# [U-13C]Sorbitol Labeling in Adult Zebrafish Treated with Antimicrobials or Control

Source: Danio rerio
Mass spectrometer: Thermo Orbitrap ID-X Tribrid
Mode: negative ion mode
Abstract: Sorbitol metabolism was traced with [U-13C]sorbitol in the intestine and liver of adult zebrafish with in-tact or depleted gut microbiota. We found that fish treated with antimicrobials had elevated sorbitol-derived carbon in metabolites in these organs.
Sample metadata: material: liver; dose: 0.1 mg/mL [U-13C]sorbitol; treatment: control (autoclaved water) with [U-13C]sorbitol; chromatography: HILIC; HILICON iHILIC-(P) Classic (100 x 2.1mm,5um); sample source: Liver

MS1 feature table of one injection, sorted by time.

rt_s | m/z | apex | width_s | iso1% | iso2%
970 | 120.038 | 1.8e4 | 8 | - | -
970 | 142.020 | 1.7e4 | 36 | 10 | -
971 | 78.959 | 3.3e4 | 10 | - | -
973 | 121.031 | 6.4e3 | 18 | - | -
974 | 78.959 | 2.7e4 | 4 | - | -
976 | 78.959 | 3.0e4 | 7 | - | -
976 | 173.424 | 3.0e3 | 18 | - | -
977 | 125.900 | 4.0e4 | 10 | - | -
977 | 174.952 | 1.5e4 | 4 | - | -
977 | 201.027 | 4.8e3 | 5 | - | -
977 | 234.925 | 2.6e3 | 6 | - | -
977 | 68.996 | 4.3e4 | 29 | - | -
979 | 120.038 | 1.7e4 | 11 | - | -
980 | 78.959 | 2.7e4 | 4 | - | -
980 | 174.952 | 1.7e4 | 4 | - | -
982 | 121.031 | 5.4e3 | 7 | - | -
982 | 116.035 | 3.4e3 | 10 | - | -
982 | 174.969 | 3.4e3 | 4 | - | -
982 | 155.002 | 8.2e4 | 4 | - | -
982 | 125.900 | 3.6e4 | 4 | - | -
982 | 118.993 | 1.2e4 | 13 | - | -
982 | 174.946 | 3.8e3 | 4 | - | -
984 | 155.002 | 9.1e4 | 23 | - | -
984 | 124.041 | 3.6e3 | 8 | - | -
984 | 117.019 | 9.8e3 | 114 | - | -
984 | 82.041 | 3.6e3 | 9 | - | -
986 | 78.959 | 3.5e4 | 9 | - | -
987 | 248.975 | 2.7e3 | 7 | - | -
987 | 270.103 | 2.9e3 | 3 | - | -
988 | 256.948 | 3.9e3 | 4 | - | -
989 | 106.041 | 6.1e3 | 4 | - | -
990 | 113.000 | 3.6e3 | 7 | - | -
990 | 88.041 | 3.6e3 | 10 | - | -
991 | 94.981 | 4.6e4 | 80 | - | -
991 | 75.009 | 7.5e3 | 4 | - | -
991 | 121.031 | 5.0e3 | 7 | - | -
992 | 174.948 | 4.7e3 | 4 | - | -
992 | 82.041 | 3.7e3 | 5 | - | -
992 | 173.423 | 3.1e3 | 16 | - | -
992 | 115.041 | 2.9e3 | 11 | - | -
